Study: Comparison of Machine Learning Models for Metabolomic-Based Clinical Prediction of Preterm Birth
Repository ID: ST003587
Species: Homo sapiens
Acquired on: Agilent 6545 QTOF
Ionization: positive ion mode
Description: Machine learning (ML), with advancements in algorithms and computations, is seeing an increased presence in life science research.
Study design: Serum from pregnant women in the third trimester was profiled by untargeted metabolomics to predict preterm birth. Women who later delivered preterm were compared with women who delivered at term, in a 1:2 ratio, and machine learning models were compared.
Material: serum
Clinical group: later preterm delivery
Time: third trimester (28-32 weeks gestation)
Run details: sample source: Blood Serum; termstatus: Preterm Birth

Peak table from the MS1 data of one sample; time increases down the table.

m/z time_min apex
234.122 4.67 1.5e3
135.080 4.67 1.0e3
223.143 4.67 8.1e2
195.099 4.67 4.5e3
307.099 4.67 2.0e3
137.096 4.67 1.1e3
609.308 4.67 7.6e2
561.247 4.68 1.0e3
622.355 4.68 7.8e2
120.531 4.68 7.7e2
243.114 4.68 7.4e2
233.114 4.68 4.5e3
183.062 4.68 3.3e3
205.044 4.68 1.1e3
199.028 4.68 8.8e2
719.408 4.69 1.9e3
279.119 4.69 1.4e3
220.092 4.69 7.0e2
471.195 4.70 1.9e3
350.224 4.70 9.9e2
189.058 4.70 7.2e2
728.412 4.70 1.5e3
283.151 4.70 1.5e3
289.101 4.70 1.3e3
261.157 4.70 8.8e2
143.036 4.71 2.9e3
386.204 4.71 2.7e3
169.086 4.71 2.1e3
471.736 4.71 1.8e3
291.080 4.71 1.6e3
257.135 4.71 1.4e3
250.143 4.71 1.4e3
285.064 4.71 9.1e2
699.440 4.71 8.7e2
298.127 4.71 7.6e2
163.549 4.72 4.9e3
213.073 4.72 2.5e3
397.158 4.72 1.0e3
564.357 4.72 3.2e3
143.118 4.72 2.9e3
223.110 4.72 1.9e3
211.131 4.72 1.8e3
296.151 4.72 1.4e3
103.054 4.72 8.5e2
547.329 4.72 8.2e2
120.080 4.73 3.9e3
775.444 4.73 1.7e3
335.135 4.73 1.3e3
531.801 4.73 7.7e2
727.411 4.73 7.5e2
265.121 4.74 2.0e3
219.099 4.74 1.1e3
774.942 4.74 1.5e3
782.945 4.74 7.6e2
624.371 4.75 5.6e3
830.476 4.75 1.6e3
414.234 4.75 1.2e3
587.335 4.75 8.0e2
701.787 4.75 7.5e2
783.947 4.75 1.5e3
216.099 4.75 8.6e2
608.756 4.75 8.2e2
735.438 4.76 4.8e3
553.245 4.76 1.7e3
343.135 4.76 1.3e3
592.345 4.76 1.0e3
238.143 4.76 8.6e2
838.479 4.76 8.0e2
323.093 4.76 1.5e3
405.758 4.76 1.2e3
597.764 4.76 9.9e2
361.148 4.76 9.0e2
670.881 4.76 7.6e2
677.397 4.77 2.5e3
830.977 4.77 1.5e3
839.481 4.77 1.4e3
283.114 4.77 1.2e3
217.083 4.77 1.1e3
231.098 4.78 1.5e3
554.249 4.78 8.4e2
495.275 4.78 7.3e2
251.174 4.78 3.9e3
121.088 4.78 2.0e3
126.593 4.78 7.7e2
781.949 4.78 7.1e2
126.091 4.79 5.4e3
255.120 4.79 4.3e3
209.115 4.79 3.3e3
261.069 4.79 1.5e3
131.001 4.79 1.0e3
726.415 4.79 8.0e2
111.525 4.79 1.6e3
839.982 4.79 1.2e3
391.192 4.80 1.8e3
132.039 4.80 1.3e3
345.150 4.80 1.2e3
583.292 4.80 5.5e3
269.135 4.80 5.4e3
642.869 4.80 8.9e2
287.043 4.80 7.2e2
666.270 4.81 3.0e3
655.279 4.81 2.5e3
449.838 4.81 1.5e3
886.010 4.81 1.3e3
227.088 4.81 1.3e3
895.015 4.81 1.2e3
127.074 4.81 1.2e3
674.253 4.81 1.1e3
252.127 4.81 7.6e2
894.014 4.81 7.5e2
112.533 4.81 7.2e2
161.057 4.81 3.0e3
306.205 4.81 2.9e3
189.050 4.81 8.9e2
183.033 4.81 7.8e2
197.078 4.82 2.5e3
122.059 4.82 2.4e3
215.125 4.82 1.3e3
576.215 4.82 1.1e3
260.138 4.82 1.0e3
951.050 4.82 1.0e3
110.060 4.82 9.8e2
698.404 4.82 9.2e2
941.544 4.83 1.1e3
565.223 4.83 9.9e2
580.344 4.83 9.5e2
272.184 4.83 8.9e2
249.109 4.83 5.5e3
475.324 4.83 5.4e3
608.382 4.83 1.6e3
95.085 4.83 1.3e3
895.516 4.83 1.2e3
483.274 4.83 1.2e3
233.114 4.84 1.9e3
538.808 4.84 1.5e3
307.173 4.84 1.4e3
847.507 4.84 1.2e3
837.482 4.84 7.3e2
151.075 4.84 7.3e2
203.065 4.84 7.0e2
421.239 4.84 5.2e3
123.080 4.84 2.2e3
957.572 4.84 2.0e3
594.343 4.84 1.8e3
263.124 4.84 9.5e2
754.438 4.84 7.2e2
297.180 4.85 2.8e3
950.548 4.85 1.2e3
201.111 4.85 1.2e3
224.125 4.85 1.1e3
273.130 4.85 2.8e3
97.065 4.85 1.8e3
141.536 4.85 1.7e3
945.564 4.85 1.4e3
788.465 4.85 1.4e3
247.054 4.86 4.8e3
157.085 4.86 3.3e3
195.149 4.86 1.3e3
121.023 4.86 9.5e2
98.975 4.86 8.5e2
472.283 4.86 7.0e2
207.098 4.86 3.6e3
525.302 4.86 1.0e3
98.044 4.87 1.3e3
200.059 4.87 8.3e2
997.078 4.87 7.8e2
194.115 4.88 5.8e3
271.060 4.88 5.5e3
809.471 4.88 7.3e2
753.937 4.88 7.1e2
893.517 4.88 7.0e2
649.876 4.88 1.4e3
372.224 4.88 1.4e3
942.045 4.88 1.1e3
597.271 4.88 7.8e2
846.505 4.89 3.0e3
143.070 4.89 1.3e3
227.085 4.89 1.1e3
352.164 4.89 1.1e3
461.292 4.89 1.0e3
997.579 4.89 9.7e2
360.174 4.89 7.2e2
363.154 4.89 1.0e3
162.089 4.89 8.1e2
203.091 4.89 7.0e2
317.156 4.90 1.8e3
140.107 4.90 1.3e3
153.055 4.90 4.3e3
650.380 4.90 1.4e3
315.136 4.90 1.3e3
539.311 4.90 1.2e3
182.088 4.90 1.2e3
703.413 4.90 9.5e2
899.532 4.91 1.1e3
627.318 4.91 2.3e3
325.154 4.91 1.6e3
167.106 4.92 1.3e3
594.844 4.92 1.1e3
483.286 4.92 1.0e3
329.185 4.92 1.6e3
